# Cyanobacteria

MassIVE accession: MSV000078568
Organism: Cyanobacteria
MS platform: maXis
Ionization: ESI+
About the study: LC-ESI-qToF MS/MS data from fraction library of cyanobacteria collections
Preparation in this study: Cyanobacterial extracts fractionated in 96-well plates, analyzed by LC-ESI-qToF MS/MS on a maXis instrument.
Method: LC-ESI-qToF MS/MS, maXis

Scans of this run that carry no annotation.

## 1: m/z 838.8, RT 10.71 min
159.0 110
183.9 81
227.0 999
266.0 100
352.9 100
362.9 103
430.9 172
566.9 132
634.9 116
702.9 208

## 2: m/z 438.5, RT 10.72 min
135.0 12
149.0 12
214.3 14
226.9 16
301.2 18
371.2 15
372.2 23
436.4 13
438.2 38
438.5 999

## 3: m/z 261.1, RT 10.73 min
61.6 49
145.1 78
178.3 59
191.0 46
255.5 67
259.2 49
259.2 44
259.3 135
260.9 67
261.1 999

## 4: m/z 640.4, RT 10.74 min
201.0 169
215.1 108
227.0 156
266.0 123
430.9 114
432.9 150
523.0 102
638.0 108
638.7 223
640.4 999

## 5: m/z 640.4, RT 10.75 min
198.0 108
227.0 189
273.2 113
305.2 106
423.5 108
451.9 115
573.3 122
630.4 122
638.7 177
640.4 999

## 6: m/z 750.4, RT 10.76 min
337.2 109
670.2 109
683.4 178
684.4 122
694.4 130
709.4 999
710.4 411
711.4 403
746.8 178
747.8 128

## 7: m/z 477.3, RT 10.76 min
252.9 506
265.2 519
275.2 546
301.8 586
474.3 653
475.2 533
475.3 959
477.2 519
477.2 679
477.3 999

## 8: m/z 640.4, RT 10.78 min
227.0 157
231.1 96
311.3 111
312.3 94
371.2 90
569.3 157
637.5 119
638.0 111
638.4 153
640.4 999

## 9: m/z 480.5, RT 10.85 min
227.0 69
241.3 55
372.3 48
441.3 378
452.3 50
477.3 47
478.2 61
478.3 50
478.8 51
480.6 999

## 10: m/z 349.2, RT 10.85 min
85.7 84
130.0 74
130.5 70
145.0 84
160.1 72
264.7 67
279.9 74
281.9 82
347.2 138
349.2 999

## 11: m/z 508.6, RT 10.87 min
159.0 12
226.9 15
266.0 11
439.1 13
441.3 59
442.3 11
443.3 12
505.3 18
508.3 31
508.6 999

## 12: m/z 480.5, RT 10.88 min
149.0 51
171.1 45
180.1 44
415.1 44
439.2 71
441.3 306
442.3 106
477.3 58
478.8 51
480.5 999

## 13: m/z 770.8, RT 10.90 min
159.0 270
227.0 999
228.0 176
294.9 183
337.2 134
362.9 214
430.9 355
498.9 212
566.9 207
702.9 306

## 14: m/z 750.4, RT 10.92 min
159.0 25
227.0 47
693.4 24
709.4 999
710.4 392
711.4 552
712.4 204
713.4 52
746.8 28
750.4 31

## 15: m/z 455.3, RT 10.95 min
114.1 47
184.9 92
295.2 50
315.2 51
320.9 88
370.2 61
419.8 49
453.3 66
455.3 999
455.5 102

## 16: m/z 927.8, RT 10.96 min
226.9 181
423.9 95
494.6 999
495.6 317
496.6 116
508.6 147
509.6 90
522.6 106
759.5 114
923.8 94

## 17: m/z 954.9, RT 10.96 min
227.0 255
242.9 94
271.0 107
414.8 80
430.9 94
522.6 999
523.6 543
524.6 201
718.8 92
951.6 95

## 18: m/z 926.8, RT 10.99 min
159.0 136
227.0 315
266.0 113
439.5 124
494.6 999
495.6 701
496.6 187
508.6 170
509.6 162
651.9 138

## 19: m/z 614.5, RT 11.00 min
243.1 184
257.1 334
313.2 310
314.2 743
315.2 204
370.2 999
371.3 337
426.3 316
614.3 182
614.5 429

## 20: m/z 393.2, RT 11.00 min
62.0 73
82.4 65
149.0 76
159.0 188
195.1 71
227.0 118
228.0 65
259.3 86
347.8 71
393.2 999

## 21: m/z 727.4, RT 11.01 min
201.0 118
291.2 115
456.8 146
514.3 105
592.8 139
657.4 178
685.4 349
686.4 141
687.5 122
727.5 999

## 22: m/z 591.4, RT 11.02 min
151.1 83
391.2 999
392.2 267
432.3 217
448.3 426
449.3 111
476.3 107
477.3 118
533.4 106
591.4 600

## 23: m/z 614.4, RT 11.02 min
109.1 269
201.1 293
227.0 286
257.1 367
313.2 999
314.2 821
370.2 853
371.3 316
426.3 314
614.5 390

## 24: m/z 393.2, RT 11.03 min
62.4 73
149.3 65
159.0 255
227.0 138
390.1 48
390.2 49
391.2 105
391.4 44
393.1 50
393.2 999

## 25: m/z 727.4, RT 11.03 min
200.9 145
226.9 250
252.9 157
320.9 151
524.8 147
685.4 187
686.4 349
688.4 145
727.5 999
727.6 155

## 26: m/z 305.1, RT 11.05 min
140.9 51
195.1 83
198.8 71
212.2 61
218.1 54
302.1 57
303.1 64
303.1 158
305.2 999

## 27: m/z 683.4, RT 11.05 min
121.1 86
142.1 89
159.0 102
201.0 91
227.0 347
228.5 104
430.9 126
496.3 89
613.3 118
683.4 999

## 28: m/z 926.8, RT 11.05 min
226.9 273
313.2 80
362.9 101
494.6 999
495.6 391
496.6 91
508.6 82
651.9 101
663.5 95
795.2 90

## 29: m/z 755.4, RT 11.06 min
694.4 55
695.3 100
696.3 37
709.4 71
710.4 453
711.4 999
712.4 649
713.4 211
714.4 54
752.4 45

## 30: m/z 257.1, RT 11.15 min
181.5 59
187.1 57
219.2 58
241.1 59
255.1 58
255.2 76
257.1 999
257.1 170
257.2 78
257.3 61
